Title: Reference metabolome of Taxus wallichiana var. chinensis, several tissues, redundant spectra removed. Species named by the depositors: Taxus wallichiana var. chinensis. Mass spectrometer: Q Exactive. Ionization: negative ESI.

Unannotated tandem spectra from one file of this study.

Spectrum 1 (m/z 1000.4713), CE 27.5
Ion m/z | height
----- | -----
111.0450 | 10
121.0295 | 100
134.0611 | 8
204.1026 | 21
223.1340 | 30
247.1342 | 24
250.1083 | 31
265.1441 | 14
292.1182 | 8
391.1761 | 20
501.2127 | 24
543.2238 | 10
624.2802 | 7
734.3171 | 8

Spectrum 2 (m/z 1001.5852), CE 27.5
Ion m/z | height
----- | -----
111.0814 | 13
179.1443 | 5
195.1386 | 4
223.1338 | 37
237.1495 | 5
317.2120 | 4
335.2228 | 100
665.3572 | 3

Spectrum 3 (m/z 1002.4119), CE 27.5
Ion m/z | height
----- | -----
117.1485 | 4
141.0170 | 100
186.2237 | 3
203.0799 | 4
249.7879 | 3
298.2671 | 4
500.9884 | 4
799.1408 | 4
850.5434 | 5

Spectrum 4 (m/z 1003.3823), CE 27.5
Ion m/z | height
----- | -----
91.0553 | 95
117.0351 | 6
163.0401 | 100
187.0398 | 4
191.0560 | 13
307.0825 | 76
781.3123 | 13

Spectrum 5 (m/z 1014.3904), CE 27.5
Ion m/z | height
----- | -----
121.0295 | 27
130.1581 | 2
246.0752 | 2
290.1496 | 2
451.1985 | 6
513.0972 | 3
632.4128 | 3
657.2522 | 17
742.7193 | 3
875.6382 | 3
1014.3909 | 100

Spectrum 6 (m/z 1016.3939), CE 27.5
Ion m/z | height
----- | -----
72.9931 | 11
119.0502 | 18
121.0295 | 99
134.0614 | 25
176.0714 | 4
284.0938 | 4
298.1087 | 100
657.2505 | 5
702.0261 | 3
938.3610 | 5

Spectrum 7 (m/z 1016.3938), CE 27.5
Ion m/z | height
----- | -----
72.9931 | 15
119.0504 | 5
120.0455 | 5
121.0295 | 46
210.0926 | 10
238.0873 | 22
266.0827 | 5
284.0930 | 100
326.1032 | 5
465.2130 | 3
647.2704 | 3
671.2745 | 6

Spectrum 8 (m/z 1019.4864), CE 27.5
Ion m/z | height
----- | -----
331.1548 | 5
509.2390 | 100

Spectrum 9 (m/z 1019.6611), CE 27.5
Ion m/z | height
----- | -----
527.3157 | 100

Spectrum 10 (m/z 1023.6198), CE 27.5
Ion m/z | height
----- | -----
125.0245 | 4
529.2941 | 100

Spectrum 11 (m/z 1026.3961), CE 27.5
Ion m/z | height
----- | -----
87.0087 | 4
88.9881 | 100
89.0245 | 9
278.1388 | 4

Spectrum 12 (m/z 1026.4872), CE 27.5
Ion m/z | height
----- | -----
191.1445 | 4
193.1599 | 5
237.1497 | 100

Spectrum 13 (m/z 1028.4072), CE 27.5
Ion m/z | height
----- | -----
72.0806 | 8
85.9294 | 10
831.5244 | 11
961.1571 | 14
1028.4115 | 100

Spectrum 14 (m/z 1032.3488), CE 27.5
Ion m/z | height
----- | -----
88.0041 | 3
88.9880 | 100
89.0244 | 3
121.0294 | 4
284.0927 | 11

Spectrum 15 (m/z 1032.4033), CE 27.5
Ion m/z | height
----- | -----
269.0455 | 100

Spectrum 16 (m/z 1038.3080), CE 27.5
Ion m/z | height
----- | -----
99.9259 | 12
116.9286 | 100

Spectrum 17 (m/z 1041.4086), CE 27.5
Ion m/z | height
----- | -----
89.0245 | 9
121.0295 | 100
122.0329 | 33
123.0347 | 7
319.1557 | 13
320.1597 | 11
451.1973 | 10
452.2018 | 13
453.2046 | 8
657.2583 | 6
658.2600 | 24
659.2625 | 40
660.2664 | 35
921.4011 | 12

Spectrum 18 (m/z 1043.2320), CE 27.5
Ion m/z | height
----- | -----
151.0036 | 5
178.9987 | 4
255.0299 | 5
271.0247 | 7
284.0327 | 12
285.0406 | 19
300.0276 | 100
301.0354 | 36
463.0887 | 84
579.1364 | 25

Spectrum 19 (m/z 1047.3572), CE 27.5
Ion m/z | height
----- | -----
151.0037 | 5
178.9984 | 4
255.0305 | 3
271.0252 | 6
300.0276 | 100
301.0355 | 41
595.1312 | 95

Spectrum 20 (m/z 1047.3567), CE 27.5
Ion m/z | height
----- | -----
89.0241 | 6
121.0295 | 100
122.0331 | 33
319.1554 | 9
451.1943 | 5
452.2002 | 17
453.2059 | 5
453.8690 | 5
454.2044 | 5
657.2589 | 8
658.2600 | 25
659.2595 | 45
660.2639 | 42
818.3469 | 6

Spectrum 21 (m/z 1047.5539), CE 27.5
Ion m/z | height
----- | -----
99.0814 | 4
139.1129 | 4
171.1027 | 14
183.1389 | 3
211.1339 | 29
229.1444 | 19
329.2334 | 100

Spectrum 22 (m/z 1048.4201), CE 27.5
Ion m/z | height
----- | -----
89.0245 | 11
121.0295 | 100
288.1231 | 3
301.1448 | 6
319.1554 | 23
431.2074 | 3
451.1979 | 25
475.1971 | 3
493.2052 | 4
535.2178 | 6
615.2454 | 4
657.2567 | 81
928.3777 | 9

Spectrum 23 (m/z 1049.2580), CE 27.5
Ion m/z | height
----- | -----
125.0244 | 36
134.0374 | 17
137.0243 | 8
149.0608 | 19
161.0244 | 10
178.0269 | 13
193.0506 | 97
245.0818 | 13
289.0721 | 25
355.1032 | 12
407.0774 | 29
425.0879 | 25
471.1140 | 16
577.1357 | 100

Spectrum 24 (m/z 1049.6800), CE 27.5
Ion m/z | height
----- | -----
78.9591 | 3
224.0694 | 9
255.2330 | 100
480.3098 | 46
554.3467 | 23

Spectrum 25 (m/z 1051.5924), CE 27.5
Ion m/z | height
----- | -----
205.1601 | 10
231.1026 | 27
249.1498 | 23
305.2487 | 56
313.1444 | 14
328.1682 | 100
329.1763 | 6
473.2680 | 44
533.3265 | 20
577.3177 | 67

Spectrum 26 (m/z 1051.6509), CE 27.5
Ion m/z | height
----- | -----
543.3098 | 100

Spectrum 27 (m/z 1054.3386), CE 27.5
Ion m/z | height
----- | -----
99.9258 | 13
116.9285 | 100

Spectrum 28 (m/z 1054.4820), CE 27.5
Ion m/z | height
----- | -----
96.9601 | 7
116.9286 | 9
221.1548 | 100
265.1446 | 77

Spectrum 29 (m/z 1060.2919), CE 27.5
Ion m/z | height
----- | -----
99.9258 | 13
116.9285 | 100
117.0193 | 3

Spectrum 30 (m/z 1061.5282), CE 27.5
Ion m/z | height
----- | -----
327.1604 | 100

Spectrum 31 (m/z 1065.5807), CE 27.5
Ion m/z | height
----- | -----
121.0295 | 100
537.3437 | 3
545.2402 | 4
587.2505 | 51

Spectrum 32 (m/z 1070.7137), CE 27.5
Ion m/z | height
----- | -----
136.0529 | 8
151.0764 | 68
151.1125 | 7
168.0791 | 20
184.0892 | 14
187.1128 | 5
189.1284 | 9
199.1129 | 11
202.1002 | 5
205.1234 | 28
217.1232 | 35
279.1237 | 100
790.5814 | 9
1070.7114 | 21

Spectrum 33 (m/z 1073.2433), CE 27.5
Ion m/z | height
----- | -----
151.0035 | 4
178.9987 | 4
255.0301 | 5
271.0245 | 9
300.0277 | 100
301.0355 | 37
315.0516 | 6
463.0888 | 65
609.1469 | 23

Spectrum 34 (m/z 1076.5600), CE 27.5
Ion m/z | height
----- | -----
121.0294 | 4
287.2228 | 100

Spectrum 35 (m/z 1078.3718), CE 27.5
Ion m/z | height
----- | -----
109.0293 | 5
119.0501 | 4
120.0457 | 4
121.0295 | 23
153.0193 | 7
210.0923 | 5
238.0874 | 16
266.0819 | 7
284.0928 | 100
420.1094 | 17
1078.3729 | 67

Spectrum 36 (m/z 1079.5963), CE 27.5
Ion m/z | height
----- | -----
121.0295 | 100
125.0242 | 5
137.0246 | 3
289.0722 | 3
487.1974 | 10
529.2110 | 5
545.2387 | 8
587.2524 | 12
927.3835 | 4

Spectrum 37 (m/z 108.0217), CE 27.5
Ion m/z | height
----- | -----
65.0146 | 5
65.9985 | 2
88.9243 | 1
108.0217 | 100

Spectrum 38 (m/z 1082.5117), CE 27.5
Ion m/z | height
----- | -----
121.0295 | 32
147.1181 | 7
203.1442 | 10
204.1479 | 4
205.1599 | 88
221.1548 | 14
247.1340 | 11
248.1373 | 5
249.1497 | 100
319.1551 | 9
525.2133 | 35
772.3353 | 5
1082.5148 | 4

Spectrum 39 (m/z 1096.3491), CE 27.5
Ion m/z | height
----- | -----
99.9259 | 17
116.9286 | 100

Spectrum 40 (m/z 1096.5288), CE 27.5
Ion m/z | height
----- | -----
116.9284 | 16
121.0294 | 100
165.0922 | 4
167.1071 | 4
247.1705 | 5
265.1808 | 27
319.1548 | 32
525.2131 | 70
770.3190 | 8

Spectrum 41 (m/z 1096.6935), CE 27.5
Ion m/z | height
----- | -----
279.2337 | 3
281.2487 | 100
506.3256 | 36
580.3625 | 18

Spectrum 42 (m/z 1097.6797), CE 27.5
Ion m/z | height
----- | -----
78.9591 | 5
224.0695 | 10
279.2329 | 100
504.3098 | 52
578.3468 | 23

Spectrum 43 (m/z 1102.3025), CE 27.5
Ion m/z | height
----- | -----
99.9259 | 17
116.9285 | 100

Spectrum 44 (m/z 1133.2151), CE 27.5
Ion m/z | height
----- | -----
117.0345 | 6
159.0450 | 4
345.0769 | 10
374.0430 | 3
389.0668 | 80
413.0668 | 18
415.0464 | 5
431.0772 | 28
457.0565 | 9
551.0985 | 100

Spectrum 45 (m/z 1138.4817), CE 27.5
Ion m/z | height
----- | -----
327.1603 | 100

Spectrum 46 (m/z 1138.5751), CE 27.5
Ion m/z | height
----- | -----
121.0295 | 100
165.0920 | 4
165.1285 | 6
247.2067 | 4
291.1967 | 21
319.1551 | 33
373.1653 | 4
525.2133 | 74
786.3513 | 12

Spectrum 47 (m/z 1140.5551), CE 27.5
Ion m/z | height
----- | -----
111.0815 | 11
121.0295 | 100
165.0917 | 3
169.1231 | 4
197.1183 | 55
211.1341 | 10
263.2024 | 4
291.1969 | 9
309.2073 | 99
319.1551 | 32
525.2132 | 73
770.3163 | 6

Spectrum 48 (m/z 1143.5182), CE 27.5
Ion m/z | height
----- | -----
121.0295 | 100

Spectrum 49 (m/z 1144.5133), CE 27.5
Ion m/z | height
----- | -----
99.0452 | 8
119.0503 | 4
121.0295 | 23
188.1080 | 5
216.1029 | 15
223.1337 | 7
244.0981 | 4
262.1084 | 100
304.1188 | 4
657.2578 | 6

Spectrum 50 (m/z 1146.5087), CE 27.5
Ion m/z | height
----- | -----
121.0295 | 92
205.1597 | 33
221.1544 | 5
249.1497 | 23
319.1551 | 34
525.2133 | 100
792.3066 | 6

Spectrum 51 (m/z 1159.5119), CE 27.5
Ion m/z | height
----- | -----
121.0295 | 100

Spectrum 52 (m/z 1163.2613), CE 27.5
Ion m/z | height
----- | -----
388.0583 | 10
403.0815 | 11
415.0463 | 10
519.0718 | 11
535.1002 | 8
548.0745 | 24
549.0788 | 12
563.0982 | 22
565.1147 | 7
566.1183 | 9
567.1289 | 51
580.1042 | 10
595.1252 | 100
596.1258 | 10

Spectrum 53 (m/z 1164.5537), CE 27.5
Ion m/z | height
----- | -----
121.0295 | 100
197.1178 | 6
293.2120 | 15
311.1295 | 6
311.2229 | 9
319.1548 | 33
525.2130 | 82
792.3018 | 4

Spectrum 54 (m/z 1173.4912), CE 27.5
Ion m/z | height
----- | -----
121.0295 | 100
433.1876 | 4
487.1994 | 5
545.2399 | 15
585.2352 | 4
587.2502 | 21

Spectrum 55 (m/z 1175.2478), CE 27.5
Ion m/z | height
----- | -----
121.0295 | 8
125.0243 | 5
164.0114 | 11
165.0191 | 21
257.0455 | 4
269.0088 | 4
315.0511 | 33
321.0401 | 4
353.0666 | 4
393.0990 | 6
451.0650 | 5
543.1296 | 6
587.1200 | 100

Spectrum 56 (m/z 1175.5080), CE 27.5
Ion m/z | height
----- | -----
121.0295 | 100
587.2503 | 8

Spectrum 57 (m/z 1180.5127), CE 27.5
Ion m/z | height
----- | -----
119.0502 | 3
121.0295 | 27
191.1442 | 4
193.1598 | 6
210.0925 | 7
237.1496 | 100
238.0873 | 16
266.0831 | 4
284.0929 | 87
326.1038 | 7
451.1977 | 4
657.2559 | 8
675.2643 | 3

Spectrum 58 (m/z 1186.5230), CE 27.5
Ion m/z | height
----- | -----
185.1336 | 7
221.1548 | 52
237.1496 | 5
265.1446 | 100

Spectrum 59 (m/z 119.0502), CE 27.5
Ion m/z | height
----- | -----
67.0501 | 1
86.0921 | 1
119.0502 | 100

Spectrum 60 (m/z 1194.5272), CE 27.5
Ion m/z | height
----- | -----
119.0499 | 5
120.0453 | 3
121.0295 | 30
205.1599 | 35
207.1756 | 51
210.0926 | 8
225.1861 | 19
238.0872 | 19
251.1653 | 82
266.0819 | 5
284.0929 | 100
326.1029 | 7
451.1981 | 4
657.2579 | 9

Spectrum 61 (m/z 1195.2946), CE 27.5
Ion m/z | height
----- | -----
125.0244 | 65
137.0245 | 8
161.0245 | 20
175.0403 | 8
243.0298 | 21
245.0446 | 9
287.0562 | 8
289.0723 | 15
407.0782 | 19
575.1201 | 16
577.1353 | 8
695.1412 | 15
713.1529 | 10
865.1998 | 100

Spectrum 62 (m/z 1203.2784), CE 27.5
Ion m/z | height
----- | -----
121.0295 | 7
139.0402 | 5
165.0192 | 22
179.0351 | 5
271.0612 | 5
285.0403 | 7
300.0276 | 4
312.0275 | 6
315.0511 | 15
329.0669 | 9
331.0827 | 5
467.0987 | 6
569.1089 | 9
601.1358 | 100

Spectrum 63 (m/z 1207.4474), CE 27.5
Ion m/z | height
----- | -----
121.0295 | 66
165.0916 | 5
501.2132 | 23
519.2230 | 5
561.2349 | 21
621.2081 | 100

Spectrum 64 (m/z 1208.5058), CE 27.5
Ion m/z | height
----- | -----
221.1547 | 100
265.1445 | 52

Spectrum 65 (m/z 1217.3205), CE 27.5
Ion m/z | height
----- | -----
227.0350 | 3
255.0294 | 11
257.0446 | 3
284.0326 | 62
285.0404 | 82
299.0207 | 7
300.0272 | 8
314.0434 | 16
315.0512 | 30
593.1516 | 100
623.1627 | 30

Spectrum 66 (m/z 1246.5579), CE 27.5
Ion m/z | height
----- | -----
125.0243 | 15
349.2383 | 8
393.2284 | 100

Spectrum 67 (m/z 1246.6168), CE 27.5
Ion m/z | height
----- | -----
115.0763 | 6
121.0294 | 13
134.0613 | 3
180.0665 | 6
195.1389 | 12
221.1542 | 8
223.1338 | 6
232.1341 | 11
260.1291 | 3
278.1398 | 72
291.1967 | 21
309.2072 | 100
657.2524 | 3

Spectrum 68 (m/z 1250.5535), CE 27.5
Ion m/z | height
----- | -----
329.1759 | 100

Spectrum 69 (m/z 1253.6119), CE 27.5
Ion m/z | height
----- | -----
121.0295 | 100
571.2565 | 4

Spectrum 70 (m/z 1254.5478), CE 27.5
Ion m/z | height
----- | -----
121.0294 | 5
249.1859 | 7
267.1964 | 100
275.1657 | 6
284.0928 | 13
293.1760 | 35
311.1864 | 81

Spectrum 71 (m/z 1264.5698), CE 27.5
Ion m/z | height
----- | -----
327.1603 | 100

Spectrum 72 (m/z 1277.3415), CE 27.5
Ion m/z | height
----- | -----
271.0250 | 9
273.0402 | 4
299.0195 | 18
300.0277 | 21
301.0350 | 5
314.0432 | 36
315.0141 | 10
315.0504 | 62
329.0304 | 27
330.0378 | 22
344.0537 | 31
345.0614 | 59
623.1622 | 85
653.1731 | 100

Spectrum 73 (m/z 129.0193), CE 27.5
Ion m/z | height
----- | -----
85.0295 | 100
129.0195 | 5

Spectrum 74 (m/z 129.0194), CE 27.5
Ion m/z | height
----- | -----
85.0295 | 100
129.0192 | 5

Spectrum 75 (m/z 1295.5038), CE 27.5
Ion m/z | height
----- | -----
221.2382 | 7
267.9348 | 8
665.2349 | 100
963.1416 | 8
979.7962 | 8
994.5457 | 8

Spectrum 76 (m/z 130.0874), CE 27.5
Ion m/z | height
----- | -----
84.0819 | 1
130.0874 | 100

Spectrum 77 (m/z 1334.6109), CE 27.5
Ion m/z | height
----- | -----
121.0295 | 100

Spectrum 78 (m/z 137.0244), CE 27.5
Ion m/z | height
----- | -----
93.0345 | 100
137.0246 | 16

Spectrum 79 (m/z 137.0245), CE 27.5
Ion m/z | height
----- | -----
81.0345 | 1
93.0345 | 12
108.0218 | 1
109.0295 | 2
137.0245 | 100

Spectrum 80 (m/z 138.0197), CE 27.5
Ion m/z | height
----- | -----
108.0218 | 32
138.0198 | 100

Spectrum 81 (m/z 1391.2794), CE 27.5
Ion m/z | height
----- | -----
151.0036 | 4
178.9985 | 3
255.0298 | 5
271.0247 | 9
300.0275 | 100
301.0353 | 43
463.0886 | 83

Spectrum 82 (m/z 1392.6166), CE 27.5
Ion m/z | height
----- | -----
121.0295 | 100
208.0981 | 5

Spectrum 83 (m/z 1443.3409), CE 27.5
Ion m/z | height
----- | -----
125.0243 | 42
137.0244 | 5
161.0244 | 16
175.0399 | 9
243.0297 | 15
245.0455 | 5
245.0819 | 7
289.0719 | 14
407.0772 | 17
575.1194 | 8
577.1343 | 10
713.1516 | 7
739.1710 | 5
865.1995 | 100

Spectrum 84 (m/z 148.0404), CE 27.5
Ion m/z | height
----- | -----
121.0295 | 100

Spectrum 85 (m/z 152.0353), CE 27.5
Ion m/z | height
----- | -----
122.0374 | 25
152.0353 | 100

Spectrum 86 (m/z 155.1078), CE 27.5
Ion m/z | height
----- | -----
55.2706 | 1
62.4233 | 1
64.6705 | 1
64.6740 | 1
70.4156 | 1
74.9588 | 1
81.2920 | 1
130.5280 | 2
137.0972 | 2
155.1078 | 100

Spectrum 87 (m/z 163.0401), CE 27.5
Ion m/z | height
----- | -----
119.0502 | 100
163.0401 | 10

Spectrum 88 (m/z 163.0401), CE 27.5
Ion m/z | height
----- | -----
119.0502 | 100
163.0400 | 9

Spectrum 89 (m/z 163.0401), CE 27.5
Ion m/z | height
----- | -----
119.0502 | 100
163.0401 | 10

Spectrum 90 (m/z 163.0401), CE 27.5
Ion m/z | height
----- | -----
119.0502 | 100
163.0401 | 10

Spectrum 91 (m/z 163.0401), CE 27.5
Ion m/z | height
----- | -----
119.0502 | 100
163.0399 | 7
